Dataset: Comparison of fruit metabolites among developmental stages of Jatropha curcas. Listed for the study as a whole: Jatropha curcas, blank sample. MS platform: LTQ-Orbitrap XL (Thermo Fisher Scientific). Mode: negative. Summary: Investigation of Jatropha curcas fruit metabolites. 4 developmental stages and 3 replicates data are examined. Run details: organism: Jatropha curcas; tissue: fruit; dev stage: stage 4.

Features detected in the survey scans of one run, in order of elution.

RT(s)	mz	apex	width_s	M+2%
296	531.871	3.0e5	16	42
296	516.896	1.2e5	18	-
298	564.896	1.2e5	23	-
298	288.936	1.2e5	13	-
298	617.856	1.1e5	16	-
300	560.900	2.4e5	10	-
300	648.884	8.0e4	22	-
301	189.931	1.7e5	17	-
301	322.941	1.6e5	14	-
301	750.025	1.4e5	10	-
301	752.022	1.1e5	10	-
301	879.163	8.4e4	9	-
301	989.303	8.0e4	10	-
303	765.185	1.7e5	12	-
303	148.949	1.4e5	10	-
305	636.045	1.9e5	14	101
307	395.110	2.5e5	19	-
307	508.902	8.0e4	14	-
308	1145.683	6.6e5	19	26
310	659.393	6.6e5	18	-
310	1178.426	4.4e5	14	17
310	1448.786	2.1e5	14	48
310	304.112	1.9e5	18	-
310	1319.647	1.8e5	18	74
310	1049.287	1.6e5	14	54
310	384.078	1.4e5	18	-
310	164.950	1.4e5	18	-
312	222.956	5.4e5	19	-
312	440.927	5.2e5	14	47
312	438.930	4.6e5	12	-
312	962.496	1.5e5	14	-
312	322.122	1.5e5	14	-
312	572.064	1.4e5	14	-
312	411.097	1.0e5	14	-
312	174.956	9.6e4	26	-
312	865.294	7.6e4	19	-
312	528.164	7.5e4	11	-
312	199.063	7.4e4	51	-
312	140.986	7.3e4	16	-
312	1162.673	7.2e4	11	-
314	429.019	5.9e5	9	-
314	406.963	2.3e5	7	-
314	399.009	8.3e4	7	-
316	368.998	6.1e5	7	-
316	608.023	1.0e5	7	-
316	719.191	7.9e4	9	-
316	288.946	7.6e4	7	-
317	302.923	5.2e5	7	-
317	304.920	3.8e5	7	-
317	516.024	3.7e5	7	-
317	416.089	3.1e5	11	-
317	386.884	2.2e5	7	-
317	388.881	1.7e5	9	-
317	308.978	1.4e5	7	-
317	286.949	1.1e5	11	-
317	180.973	8.8e4	7	-
317	199.064	7.9e4	17	-
319	348.895	2.6e5	7	-
319	599.985	2.3e5	9	-
319	264.934	2.3e5	7	-
319	432.856	2.2e5	5	-
321	484.024	1.9e5	7	-
321	354.852	1.0e5	7	-
321	606.735	1.0e5	7	-
323	286.864	7.2e5	9	-
323	560.678	6.8e5	7	-
323	476.717	6.8e5	7	-
323	370.826	6.2e5	9	-
323	454.787	5.3e5	7	-
323	248.908	5.1e5	9	-
323	388.798	5.0e5	9	-
323	164.947	4.8e5	9	-
323	538.748	4.6e5	9	-
323	622.709	4.3e5	9	-
323	266.881	4.3e5	7	-
323	304.837	4.2e5	5	-
323	472.759	4.2e5	9	-
323	182.919	3.6e5	7	-
323	348.844	2.3e5	7	-
323	624.707	1.8e5	7	-
323	540.746	1.6e5	7	-
323	218.877	1.6e5	7	-
323	708.668	1.6e5	7	-
323	456.785	1.5e5	7	-
323	372.824	1.1e5	7	-
323	438.813	8.4e4	7	-
323	690.696	8.3e4	7	-
324	722.644	5.7e5	9	-
324	806.605	4.8e5	9	-
324	640.681	4.7e5	9	-
324	556.720	4.0e5	9	-
324	724.642	4.0e5	9	-
324	706.670	3.9e5	9	-
324	808.603	3.6e5	7	-
324	790.632	2.6e5	9	-
324	892.565	2.6e5	7	-
324	958.554	2.5e5	7	-
324	874.592	2.1e5	9	-
324	792.630	2.0e5	9	-
324	960.556	1.9e5	16	-
324	876.591	1.7e5	9	-
324	1042.518	1.6e5	17	-
324	1126.479	1.3e5	14	-
324	978.523	1.1e5	16	-
326	768.701	1.6e5	14	-
326	936.624	1.5e5	12	-
326	852.662	1.5e5	10	-
326	956.594	1.4e5	12	-
326	854.661	1.1e5	11	-
326	838.621	1.1e5	12	-
326	797.641	9.4e4	10	-
326	922.583	9.4e4	14	-
326	1049.524	7.6e4	10	-
328	868.636	6.8e5	10	65
328	952.598	5.5e5	9	68
328	1036.559	3.8e5	9	90
328	793.662	3.7e5	9	-
328	843.629	3.6e5	14	-
328	835.642	3.6e5	9	-
328	674.707	3.4e5	9	-
328	709.700	3.2e5	9	-
328	919.603	3.0e5	9	-
328	804.643	2.8e5	14	-
328	877.623	2.8e5	9	-
328	1120.520	2.5e5	9	-
328	282.906	2.5e5	12	-
328	666.721	2.4e5	9	-
328	1129.507	2.2e5	7	-
328	792.662	2.2e5	9	-
328	1172.487	2.2e5	7	-
328	516.817	2.0e5	16	-
328	684.740	2.0e5	12	-
328	834.643	1.9e5	9	-
328	1290.440	1.8e5	9	-
328	743.694	1.7e5	9	-
328	600.779	1.6e5	10	-
328	827.656	1.5e5	9	-
328	1213.468	1.5e5	7	50
328	1204.483	1.5e5	9	-
328	1171.487	1.4e5	7	-
328	1180.474	1.4e5	7	-
328	1095.512	1.3e5	7	-
328	742.695	1.3e5	9	-
328	624.739	1.3e5	9	-
328	1124.517	1.2e5	7	-
328	1256.448	1.1e5	7	-
328	1020.584	1.1e5	9	-
328	926.590	1.1e5	7	-
328	788.670	9.6e4	14	-
328	1022.583	9.1e4	12	-
328	658.733	7.7e4	14	-
330	1052.533	6.4e5	10	86
330	759.668	4.5e5	10	-
330	751.681	4.3e5	7	-
330	675.706	4.1e5	10	21
330	750.682	3.8e5	9	-
330	1136.494	3.4e5	10	107
330	927.590	3.3e5	7	-
330	128.961	3.3e5	12	-
330	758.669	3.3e5	9	-
330	888.606	2.9e5	10	-
330	552.761	2.8e5	12	-
330	636.723	2.8e5	10	-
330	667.719	2.5e5	9	-
330	1222.454	2.5e5	9	-
330	468.801	2.5e5	12	-
330	972.568	2.4e5	10	-
330	708.701	2.4e5	9	-
330	842.630	2.3e5	9	-
330	1056.531	2.3e5	7	-
330	1122.518	2.3e5	9	-
330	1003.564	2.2e5	9	-
330	1011.551	2.2e5	9	41
330	961.584	2.1e5	9	-
330	1045.545	2.1e5	9	-
330	876.623	2.1e5	9	-
330	1220.456	2.1e5	7	-
330	384.839	2.0e5	12	-
330	1206.480	1.9e5	7	-
330	1087.525	1.8e5	9	-
330	1096.512	1.7e5	7	-
330	1002.565	1.5e5	9	-
330	1306.415	1.5e5	7	-
330	911.616	1.4e5	9	-
330	918.604	1.4e5	7	-
330	300.878	1.3e5	23	-
330	625.739	1.2e5	9	-
330	760.170	1.1e5	7	-
330	659.733	1.0e5	9	-
330	1224.451	9.6e4	9	-
330	1298.427	8.9e4	7	-
330	938.622	7.8e4	12	-
330	802.150	7.4e4	9	-
331	333.059	6.7e5	7	-
331	342.983	5.5e5	7	-
331	603.002	4.4e5	7	-
331	426.944	4.4e5	9	-
331	510.906	3.9e5	7	-
331	594.867	3.0e5	7	-
331	720.683	2.5e5	10	-
